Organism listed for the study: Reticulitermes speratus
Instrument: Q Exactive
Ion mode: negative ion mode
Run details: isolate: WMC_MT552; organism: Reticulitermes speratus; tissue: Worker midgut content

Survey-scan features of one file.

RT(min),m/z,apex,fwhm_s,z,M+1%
7.06,441.8355,1.7e4,34,-,-
7.06,452.7894,1.7e4,24,-,-
7.06,325.8619,1.7e4,47,-,-
7.06,368.9148,1.6e4,16,-,-
7.06,478.8157,1.5e4,14,-,-
7.09,391.8732,1.5e4,26,-,-
7.12,437.8473,1.8e4,21,-,-
7.12,248.9093,1.4e4,11,-,-
7.15,465.8196,2.2e4,85,-,-
7.15,248.8871,1.7e4,26,-,-
7.15,244.9853,1.7e4,66,-,-
7.20,265.8508,1.8e4,65,-,-
7.20,256.9369,1.5e4,16,-,-
7.20,342.8354,1.4e4,30,-,-
7.23,351.8674,2.2e4,68,-,-
7.23,478.8498,1.8e4,30,-,-
7.23,295.9152,1.7e4,83,-,-
7.23,469.1376,1.7e4,23,-,-
7.23,520.7763,1.6e4,24,-,-
7.23,509.7972,1.4e4,50,-,-
7.25,298.9641,1.8e4,137,-,-
7.25,384.8602,1.6e4,23,-,-
7.25,660.7089,1.5e4,23,-,-
7.29,359.8981,2.2e4,72,-,-
7.29,463.8150,1.7e4,18,-,-
7.29,494.7882,1.5e4,16,-,-
7.29,255.9561,1.4e4,16,-,-
7.32,475.8486,2.1e4,33,-,-
7.32,317.9655,1.8e4,41,-,-
7.35,240.9030,1.5e4,12,-,-
7.39,307.8903,2.2e4,46,-,-
7.39,376.8908,2.1e4,133,-,-
7.39,501.8582,1.9e4,44,-,-
7.39,323.0285,1.9e4,63,-,-
7.39,281.9500,1.8e4,68,-,-
7.39,339.8577,1.6e4,17,-,-
7.39,475.8087,1.6e4,14,-,-
7.39,387.8330,1.5e4,20,-,-
7.39,315.0504,1.5e4,9,-,-
7.42,351.9049,1.6e4,17,-,-
7.42,316.9479,1.6e4,18,-,-
7.45,339.8382,2.4e4,13,-,-
7.45,490.8071,2.3e4,45,-,-
7.45,318.8936,2.2e4,37,-,-
7.45,482.7904,2.2e4,20,-,-
7.45,483.7919,1.7e4,41,-,-
7.48,241.9463,2.4e4,48,-,-
7.48,492.8041,2.2e4,227,-,-
7.48,348.8905,1.9e4,49,-,-
7.48,408.8228,1.7e4,34,-,-
7.48,346.9245,1.5e4,24,-,-
7.51,423.8357,1.9e4,66,-,-
7.51,276.9070,1.8e4,50,-,-
7.51,396.8380,1.8e4,12,-,-
7.51,492.8548,1.8e4,15,-,-
7.51,332.8698,1.4e4,11,-,-
7.53,421.8410,2.5e4,60,-,-
7.53,431.8784,2.2e4,34,-,-
7.53,342.1174,2.2e4,112,-,-
7.53,472.9044,1.8e4,24,-,-
7.53,296.9477,1.8e4,44,-,-
7.53,327.8868,1.7e4,71,-,-
7.56,566.7715,2.5e4,101,-,-
7.56,402.9262,1.8e4,30,-,-
7.56,359.8985,1.6e4,15,-,-
7.56,221.8420,1.4e4,17,-,-
7.60,351.8673,1.8e4,9,-,-
7.60,260.9832,1.7e4,97,-,-
7.60,302.9426,1.6e4,85,-,-
7.63,426.9080,2.0e4,18,-,-
7.63,475.8489,1.8e4,8,-,-
7.65,521.8447,2.7e4,38,-,-
7.65,290.0100,1.8e4,79,-,-
7.65,243.8797,1.4e4,26,-,-
7.65,306.9086,1.4e4,17,-,-
7.69,273.8815,2.5e4,22,-,-
7.69,413.2125,2.4e4,39,-,-
7.69,462.8792,2.3e4,33,-,-
7.69,376.0431,1.4e4,14,-,-
7.73,572.7901,2.5e4,11,-,-
7.73,427.8574,2.4e4,49,-,-
7.73,483.7917,1.6e4,14,-,-
7.75,511.8177,2.1e4,72,-,-
7.75,430.8854,1.7e4,15,-,-
7.78,459.8371,2.4e4,54,-,-
7.78,521.8107,1.6e4,29,-,-
7.78,306.9451,1.6e4,81,-,-
7.78,313.2385,1.6e4,26,-,-
7.78,384.8608,1.6e4,26,-,-
7.81,369.8602,2.6e4,131,-,-
7.81,437.8474,2.6e4,38,-,-
7.81,348.9139,1.9e4,12,-,-
7.81,393.8932,1.9e4,120,-,-
7.81,660.7095,1.7e4,13,-,-
7.81,316.9476,1.6e4,61,-,-
7.83,221.9878,3.1e4,22,-,-
7.83,586.8189,2.2e4,12,-,-
7.83,362.8643,1.6e4,16,-,-
7.83,430.9214,1.4e4,14,-,-
7.83,436.9011,1.4e4,14,-,-
7.83,391.8522,1.4e4,15,-,-
7.87,473.8389,2.4e4,44,-,-
7.87,339.8381,2.2e4,77,-,-
7.87,445.8310,2.1e4,34,-,-
7.87,467.8179,2.0e4,18,-,-
7.87,256.9369,1.7e4,84,-,-
7.87,299.8821,1.7e4,27,-,-
7.87,387.8329,1.6e4,18,-,-
7.90,475.8491,2.3e4,25,-,-
7.90,300.0491,1.4e4,16,-,-
7.93,517.8325,2.6e4,100,-,-
7.93,396.9092,2.0e4,71,-,-
7.93,426.8668,1.5e4,13,-,-
7.93,264.8822,1.5e4,18,-,-
7.96,441.1262,2.9e4,23,-,-
7.96,573.7886,2.6e4,41,-,-
7.96,490.8083,2.4e4,24,-,-
7.96,316.8746,2.1e4,9,-,-
7.96,342.8248,1.9e4,71,-,-
7.96,469.1377,1.8e4,15,-,-
7.96,307.9371,1.8e4,73,-,-
7.96,350.8857,1.4e4,18,-,-
7.99,337.8620,4.0e4,29,-,-
7.99,275.1687,3.9e4,9,-,-
7.99,457.0988,3.8e4,23,-,-
7.99,473.1425,2.2e4,14,-,-
7.99,263.9557,1.8e4,17,-,-
7.99,344.9787,1.7e4,11,-,-
8.02,325.8622,1.9e4,24,-,-
8.02,294.9543,1.8e4,105,-,-
8.02,283.9291,1.6e4,33,-,-
8.06,236.9292,2.7e4,12,-,-
8.06,427.8578,2.6e4,11,-,-
8.06,445.1477,2.0e4,17,-,-
8.08,521.2131,2.3e4,15,-,-
8.08,452.7887,1.7e4,11,-,-
8.11,488.8784,2.2e4,43,-,-
8.11,525.0861,1.8e4,19,-,-
8.11,313.9684,1.4e4,25,-,-
8.11,359.8985,1.4e4,24,-,-
8.13,396.1455,2.2e4,19,-,-
8.13,657.2580,2.0e4,19,-,-
8.13,325.8330,1.8e4,112,-,-
8.13,351.8676,1.7e4,29,-,-
8.13,441.8352,1.6e4,32,-,-
8.13,363.9037,1.6e4,31,-,-
8.15,478.8502,2.9e4,53,-,-
8.15,378.8451,2.1e4,21,-,-
8.15,434.8942,1.6e4,11,-,-
8.15,344.8646,1.5e4,8,-,-
8.15,221.8419,1.4e4,15,-,-
8.15,401.8826,1.4e4,28,-,-
8.19,297.8271,2.3e4,39,-,-
8.19,431.8788,1.8e4,16,-,-
8.19,230.9858,1.4e4,50,-,-
8.22,321.9048,2.6e4,8,-,-
8.22,388.8414,2.2e4,57,-,-
8.22,469.1376,1.9e4,16,-,-
8.22,412.8662,1.4e4,14,-,-
8.25,396.8373,4.2e4,10,-,-
8.25,476.8476,3.0e4,71,-,-
8.25,482.7897,2.9e4,33,-,-
8.25,380.8654,2.6e4,96,-,-
8.25,296.9130,2.3e4,14,-,-
8.25,444.8882,2.1e4,75,-,-
8.25,660.7109,2.1e4,21,-,-
8.25,410.8123,2.0e4,24,-,-
8.25,263.8662,1.9e4,11,-,-
8.25,430.9212,1.8e4,11,-,-
8.25,321.8889,1.7e4,89,-,-
8.25,426.8340,1.7e4,58,-,-
8.25,570.7491,1.6e4,14,-,-
8.25,345.8929,1.5e4,19,-,-
8.28,340.9072,1.5e4,12,-,-
8.28,384.8860,1.4e4,19,-,-
8.31,389.9086,1.9e4,22,-,-
8.31,238.9965,1.7e4,17,-,-
8.31,308.8641,1.4e4,30,-,-
8.35,462.8791,2.1e4,59,-,-
8.35,342.8247,2.1e4,19,-,-
8.35,252.9966,1.9e4,47,-,-
8.37,473.8395,1.8e4,24,-,-
8.37,601.7922,1.6e4,28,-,-
8.40,469.7802,3.0e4,97,-,-
8.40,295.2277,2.6e4,6,-,-
8.40,520.7759,2.1e4,50,-,-
8.40,296.9474,1.8e4,41,-,-
8.40,325.8619,1.4e4,10,-,-
8.40,472.9042,1.4e4,12,-,-
8.42,348.8915,2.3e4,21,-,-
8.42,306.9093,1.5e4,21,-,-
8.45,283.9292,1.4e4,31,-,-
8.48,492.8554,2.2e4,11,-,-
8.48,521.2135,1.9e4,21,-,-
8.48,292.9581,1.7e4,78,-,-
8.48,241.9462,1.6e4,21,-,-
8.51,556.7927,2.0e4,13,-,-
8.51,351.9046,1.8e4,56,-,-
8.51,486.8984,1.7e4,16,-,-
8.51,408.8440,1.7e4,61,-,-
